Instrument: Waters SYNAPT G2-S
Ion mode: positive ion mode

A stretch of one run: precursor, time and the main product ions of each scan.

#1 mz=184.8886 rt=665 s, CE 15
107.0587 85
118.0638 81
144.0817 88
153.1361 100
156.0828 54
172.1148 80
174.1133 99

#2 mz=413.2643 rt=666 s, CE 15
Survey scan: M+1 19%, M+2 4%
228.0173 29
267.1059 91
325.3631 55
339.7120 25
394.3160 73
413.2665 100

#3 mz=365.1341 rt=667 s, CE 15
117.9978 26
125.0797 61
132.9584 30
154.1367 61
188.0542 32
192.8624 42
193.1140 75
201.0387 32
205.7884 28
216.2583 47
235.2517 40
237.9579 33
251.2318 28
261.2961 36
270.0215 30
283.8545 29
288.2047 37
293.1683 29
294.2858 28
304.2593 33
311.1755 35
320.8630 28
329.3651 47
341.0734 48
348.1037 30
355.7408 35
360.8342 36
365.1316 100

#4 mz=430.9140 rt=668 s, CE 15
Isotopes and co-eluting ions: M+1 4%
110.1200 34
118.9705 45
137.9152 34
158.9635 100
159.9688 73
173.0972 77
186.0947 41
194.8566 36
220.0832 39
297.6985 61
311.2989 55
319.2462 77
355.1320 34
363.1191 86
364.7702 32

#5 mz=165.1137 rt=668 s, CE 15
106.0538 86
121.0872 87
122.0659 100
127.0547 47
132.0784 73
134.0950 67
137.0782 73
143.8985 56

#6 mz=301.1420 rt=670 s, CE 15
111.0956 63
119.0611 37
144.0978 58
164.1156 51
194.0962 53
212.2393 79
218.1496 42
220.0759 100
221.0963 44
235.0824 33
243.0951 44
245.0938 74
260.1024 56

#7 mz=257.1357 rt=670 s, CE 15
134.0715 42
139.0843 100
158.0704 42
159.1033 60
161.0946 49
172.0865 35
173.1032 44
184.1012 51
188.1422 65
190.1324 33
200.1041 81
202.1335 44
214.1615 35
257.1351 53

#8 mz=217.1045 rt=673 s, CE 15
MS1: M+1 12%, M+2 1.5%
117.0570 58
121.0639 79
123.0927 48
150.0357 42
163.0315 64
163.0967 70
164.1015 48
174.1006 100
177.0878 48
191.1644 42
200.1099 79
200.1193 82
202.1000 88
217.1019 82

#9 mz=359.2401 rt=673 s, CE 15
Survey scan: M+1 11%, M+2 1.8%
126.1362 3
160.0988 4
187.1126 6
222.9894 4
224.0270 8
293.8581 4
317.1913 5
320.1358 12
331.1125 6
343.0209 5
359.2402 100

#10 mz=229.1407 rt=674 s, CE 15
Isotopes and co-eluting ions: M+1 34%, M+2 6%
107.0592 68
118.0649 55
129.0446 74
149.0722 94
149.0807 48
149.0934 51
173.0794 77
174.1310 48
175.1331 100
185.1017 58
185.1255 81

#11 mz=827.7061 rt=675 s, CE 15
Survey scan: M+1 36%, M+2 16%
155.1313 10
158.0947 11
226.9506 12
278.7299 10
299.9417 11
324.7621 10
338.1935 15
374.1336 12
389.0977 11
416.7557 14
446.8796 11
476.3345 11
550.7985 13
551.4990 15
571.4808 14
584.6469 13
624.8463 13
629.2655 14
709.7390 10
711.3181 11
762.8242 11
773.6078 11
775.8399 13
783.0408 11
791.2067 11
806.7742 15
827.6939 56
827.7160 100

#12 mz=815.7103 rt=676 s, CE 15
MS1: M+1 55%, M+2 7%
157.0245 12
231.0734 8
244.1812 9
356.3965 9
358.1595 10
380.7849 8
428.7103 16
435.1262 10
436.3925 30
438.8038 8
467.6997 10
477.9885 8
538.4861 11
541.4996 9
551.5065 23
559.4555 9
559.4661 9
566.5227 8
615.3213 8
658.6653 9
694.9319 12
712.7850 16
731.4549 8
739.9526 8
775.4780 12
783.8647 10
815.7021 100
815.7178 48

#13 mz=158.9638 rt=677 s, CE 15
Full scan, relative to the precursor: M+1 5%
104.0490 68
112.9843 52
115.0573 61
119.0849 90
121.0775 58
157.1137 100

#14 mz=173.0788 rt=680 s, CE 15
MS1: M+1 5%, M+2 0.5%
106.0744 35
106.1272 35
106.9966 49
107.0987 63
108.1389 44
110.0021 70
116.0592 47
117.0450 51
117.0549 37
118.9538 61
122.1375 44
131.0482 58
131.9956 63
132.0510 100
132.0558 64
132.0824 82
134.0747 47
137.0603 46
140.9484 61
143.0742 44
144.9122 51
146.0994 68
150.1409 40
156.1587 35
157.0757 54
158.9257 37

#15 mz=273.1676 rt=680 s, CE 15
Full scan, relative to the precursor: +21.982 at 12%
151.0846 47
154.0646 56
159.0813 50
174.1324 47
176.1382 72
187.0664 56
201.0473 78
228.1958 47
232.0998 47
234.0977 100
253.7354 59
258.7670 87

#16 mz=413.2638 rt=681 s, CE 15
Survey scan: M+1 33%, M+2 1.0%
184.1169 55
189.0163 68
217.0490 39
242.1526 53
310.2193 97
331.9041 58
337.0678 50
343.0987 39
357.1435 61
374.2415 42
407.7311 100
413.2647 76

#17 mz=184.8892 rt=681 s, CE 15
128.0627 100
146.0747 87
158.0825 54
159.0666 38

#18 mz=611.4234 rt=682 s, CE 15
122.1041 33
128.9525 13
147.0645 9
147.0696 29
158.0322 22
158.9643 13
221.0864 16
264.9210 20
270.3230 15
297.0729 18
326.9749 33
330.9602 16
334.8849 18
336.0503 29
355.0673 39
357.0723 20
359.8098 26
389.1760 20
405.4494 15
449.9315 14
527.9235 43
566.6893 13
573.5984 18
595.4388 12
611.4254 100

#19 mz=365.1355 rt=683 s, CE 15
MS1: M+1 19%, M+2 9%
134.8279 39
157.8518 57
170.2091 66
176.9306 98
184.8896 56
191.8842 44
195.8356 39
215.2068 48
224.8175 39
241.2767 54
248.1313 54
256.1267 41
265.1129 49
267.1765 71
291.1571 100
292.7318 48
306.0060 59
323.2024 59
323.3518 51
324.7541 44
324.7971 48
326.9655 74
343.9688 51
351.3527 49
362.4009 46
363.3779 61
365.1316 40
365.1393 43

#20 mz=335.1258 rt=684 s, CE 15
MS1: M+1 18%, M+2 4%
149.0706 30
184.8906 37
219.0916 29
252.1236 100
280.0958 25
317.2713 36

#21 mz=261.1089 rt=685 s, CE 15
135.0031 100
136.1147 76
190.0647 60
212.9931 67
217.0923 84

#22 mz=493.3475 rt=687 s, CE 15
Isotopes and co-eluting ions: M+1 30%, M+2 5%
127.1151 84
147.1147 58
167.1595 61
183.0307 68
202.0021 70
204.9493 63
220.9158 58
232.9155 100
235.2346 68
280.1092 61
292.7620 65
349.2329 75
352.2351 60
390.1831 63
392.9438 67
393.8024 58
410.0745 74
413.9536 60
415.0351 63
431.3426 95
442.7591 61
453.8576 61
454.1943 84
460.5023 88
463.6753 100
466.6920 72
478.7989 79
487.4767 72

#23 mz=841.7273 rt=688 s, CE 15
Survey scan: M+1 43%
109.1003 11
261.2805 6
262.2558 8
282.2794 19
293.8656 7
529.4158 8
544.9611 8
546.8045 14
549.4897 8
559.4729 8
571.4686 11
572.7484 7
574.4872 7
592.5219 7
592.5649 10
601.1835 8
622.3483 6
649.2557 11
698.8666 7
708.4272 6
708.6696 6
720.3664 7
773.0089 6
784.2423 10
817.6577 7
841.7345 100

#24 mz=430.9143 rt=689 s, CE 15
158.9614 100
158.9682 37
303.1895 44
305.0943 40
321.2414 66
393.2963 57

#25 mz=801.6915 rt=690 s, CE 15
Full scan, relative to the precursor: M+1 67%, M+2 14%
158.9654 8
262.7763 7
266.8435 6
296.2962 13
321.2307 5
324.8183 5
352.3420 5
415.2761 7
518.4102 7
523.4601 5
523.4735 9
532.6894 6
545.4485 7
546.4595 5
573.4793 6
573.4933 12
678.3918 7
715.3306 12
730.0045 5
732.4985 12
733.5292 12
783.1581 5
801.6810 20
801.6981 100

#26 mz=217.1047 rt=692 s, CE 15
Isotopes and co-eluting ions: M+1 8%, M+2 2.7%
121.0981 59
123.0938 51
133.0751 100
163.0979 54
165.0698 41
186.0389 51
207.2603 38
217.1049 65

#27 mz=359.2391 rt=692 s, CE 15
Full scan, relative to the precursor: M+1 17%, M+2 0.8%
152.1404 6
158.9638 6
173.0705 9
198.0868 8
272.8188 9
274.1053 6
277.1406 6
285.2035 10
306.1758 8
312.0888 6
313.2025 9
334.7823 7
359.2422 100

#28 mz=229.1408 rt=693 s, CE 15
106.0673 26
116.0492 22
149.0854 38
150.0723 31
155.0603 39
157.0873 19
157.1027 46
161.1109 29
174.1277 44
175.1326 30
189.1097 49
199.0878 39
201.0492 22
212.0626 27
229.1410 100

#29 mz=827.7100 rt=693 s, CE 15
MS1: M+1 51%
261.2162 5
286.1005 6
313.8797 4
363.2999 8
395.8316 6
401.6711 8
430.9142 6
476.8466 5
507.3371 6
518.2921 8
550.5057 7
558.8364 8
564.0704 5
573.4872 5
573.8588 5
580.7493 6
581.2393 5
600.5008 5
623.0434 5
635.9553 7
650.5963 5
703.3672 5
761.7101 5
769.3370 7
771.7159 5
803.6660 5
815.3960 8
827.7040 100

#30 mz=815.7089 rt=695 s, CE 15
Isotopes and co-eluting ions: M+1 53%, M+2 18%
261.9200 7
299.1880 5
327.2586 7
336.3383 5
341.8058 7
389.4558 6
414.2426 8
421.8048 6
421.9944 6
436.9958 6
456.9358 6
469.7008 6
484.0666 8
493.0121 7
558.9800 6
580.0807 9
590.4394 5
597.8816 7
628.6359 9
673.1986 9
689.6506 5
705.3929 8
735.9808 8
745.3659 6
775.2527 6
778.3299 5
785.7548 5
815.7059 100

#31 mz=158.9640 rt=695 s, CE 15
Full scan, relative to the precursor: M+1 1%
115.0549 16
140.0468 21
141.9270 45
143.0700 14
145.0699 17
147.0795 100
156.9685 24

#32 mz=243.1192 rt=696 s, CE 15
142.0533 69
142.0821 96
164.0923 92
187.0977 75
202.1065 83
216.1530 100
226.1263 67

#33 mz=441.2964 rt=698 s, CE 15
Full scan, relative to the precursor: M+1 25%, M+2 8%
128.9536 23
156.1889 32
171.1090 32
299.0820 35
315.1574 25
441.3008 100

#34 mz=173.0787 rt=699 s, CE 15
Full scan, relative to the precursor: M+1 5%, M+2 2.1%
105.0956 38
105.1427 34
123.0526 36
131.0630 100
133.0646 38
134.0727 68
139.8477 52
142.8513 46
143.1507 32
144.0818 40
146.8547 38
149.1085 56
149.1622 38
149.9220 44
150.9040 38
154.8074 56
158.0905 34
159.8468 36
160.0283 30
160.0773 32
161.0930 32
162.0507 32
167.0303 32
167.8415 58

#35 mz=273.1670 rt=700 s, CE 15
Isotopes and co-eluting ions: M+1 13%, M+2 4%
124.0875 15
135.0055 22
175.1225 11
176.1450 34
180.0782 20
182.0939 14
210.9348 12
213.0997 18
214.0976 35
220.1165 30
221.1046 25
228.1767 14
232.1342 16
236.1802 16
239.1305 69
257.1973 12
267.7575 15
268.9629 12
269.7654 36
273.1654 100

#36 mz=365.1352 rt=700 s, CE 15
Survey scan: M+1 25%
117.0653 27
166.0840 41
195.0319 93
218.1557 50
307.0387 25
342.6533 36
347.6752 46
348.1725 30
365.1366 100

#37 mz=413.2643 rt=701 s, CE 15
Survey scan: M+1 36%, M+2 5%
114.0915 62
132.1048 33
374.3386 83
413.2591 100

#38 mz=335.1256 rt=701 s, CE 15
123.1265 41
128.1458 26
172.0888 68
234.1025 28
261.2483 100
277.8088 50
282.1614 52
282.2798 30
335.1248 28

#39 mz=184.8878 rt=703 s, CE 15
116.0633 93
118.9167 50
120.0791 96
126.0073 57
129.0032 50
132.0533 70
138.0880 74
141.9397 61
143.0566 64
147.8906 54
156.0901 100
157.0563 75
163.0308 93
170.1449 96
171.1062 96

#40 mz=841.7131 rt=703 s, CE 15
115.9040 7
147.9774 11
181.9413 8
243.8907 9
377.4391 7
415.7319 11
429.3392 7
437.1480 6
456.0229 10
476.3830 12
486.5663 18
513.8256 7
533.3397 7
541.0829 6
559.3558 6
563.0818 6
564.5076 7
580.7515 7
592.5327 6
611.1131 9
611.3318 6
617.7086 9
636.2150 6
643.5521 7
644.6948 10
810.7626 7
830.0000 10
841.7205 100

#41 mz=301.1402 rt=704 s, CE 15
152.9573 47
163.1914 44
173.8445 58
174.0818 75
204.1147 44
204.1234 100
243.1324 42
255.1613 81
261.1139 47
262.3036 39

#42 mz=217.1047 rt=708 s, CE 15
122.0751 28
132.0716 24
134.0715 28
135.0336 27
135.0676 24
136.0207 19
143.0740 24
144.0806 37
145.8562 67
147.0960 27
156.0800 36
161.1085 20
162.0679 19
171.0995 22
174.1029 32
175.0981 48
176.0892 22
186.1045 24
205.0874 27
217.1022 30
217.1078 100

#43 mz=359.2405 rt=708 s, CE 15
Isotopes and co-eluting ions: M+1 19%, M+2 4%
134.9812 8
153.0369 7
162.0241 4
177.0651 9
207.1111 5
253.9732 6
281.7479 4
321.1493 4
324.3192 6
359.2392 100

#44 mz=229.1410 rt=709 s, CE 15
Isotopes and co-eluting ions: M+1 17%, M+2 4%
107.0599 38
123.1026 98
134.0781 86
136.0891 71
146.0815 100
162.0658 40
163.1441 57
174.1292 33
189.1149 45
190.1344 45
196.0743 47
199.0941 67
202.1340 43
204.0792 88
213.1095 67
217.0891 52

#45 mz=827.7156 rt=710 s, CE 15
132.0678 8
158.9619 6
226.9541 13
227.2021 9
378.0350 10
421.0950 6
470.7484 9
518.4275 6
545.4371 17
549.4749 7
549.4882 6
549.5009 9
550.4859 10
559.4675 7
577.5263 7
578.8658 12
580.6208 11
599.5016 8
601.4885 7
758.2491 6
759.1783 11
764.4962 10
783.5424 6
783.7881 9
791.4725 7
799.9238 9
813.9790 10
827.7166 100

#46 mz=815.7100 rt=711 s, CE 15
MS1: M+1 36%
132.1065 9
154.8714 8
264.8924 9
289.0202 14
310.2787 8
318.3409 8
354.0536 10
367.1461 9
379.3281 12
410.3687 8
416.8955 12
417.9847 11
456.5576 8
464.2884 13
493.5557 8
506.1407 10
515.2778 8
551.5042 20
571.4379 9
641.4109 8
660.4001 9
663.2899 9
731.5110 8
732.3638 9
758.9341 8
778.5247 8
815.7005 100
815.7184 46

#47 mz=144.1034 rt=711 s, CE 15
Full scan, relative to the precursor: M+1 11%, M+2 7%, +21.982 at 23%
108.3195 100
116.0610 93

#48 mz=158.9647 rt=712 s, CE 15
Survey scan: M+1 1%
137.0302 80
146.0710 95
157.0871 100

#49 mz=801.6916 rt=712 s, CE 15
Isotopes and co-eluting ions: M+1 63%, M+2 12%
190.0519 11
243.8669 12
263.1381 9
336.8428 10
393.2230 11
450.5139 10
458.3224 7
470.2556 6
507.7925 11
514.7382 8
518.3947 10
524.4758 10
559.4648 7
560.9850 16
567.0826 7
575.7507 7
581.8644 15
582.3469 12
582.6160 6
609.6410 10
640.0065 19
647.1601 7
660.7538 10
704.4912 10
729.1811 9
761.6592 6
768.5073 11
801.6929 100

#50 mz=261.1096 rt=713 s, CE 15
133.0751 89
148.1104 71
149.1202 50
163.0965 82
175.1008 100
189.0897 82
220.0938 68
233.0912 96

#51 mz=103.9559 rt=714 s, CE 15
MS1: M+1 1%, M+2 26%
102.3837 100
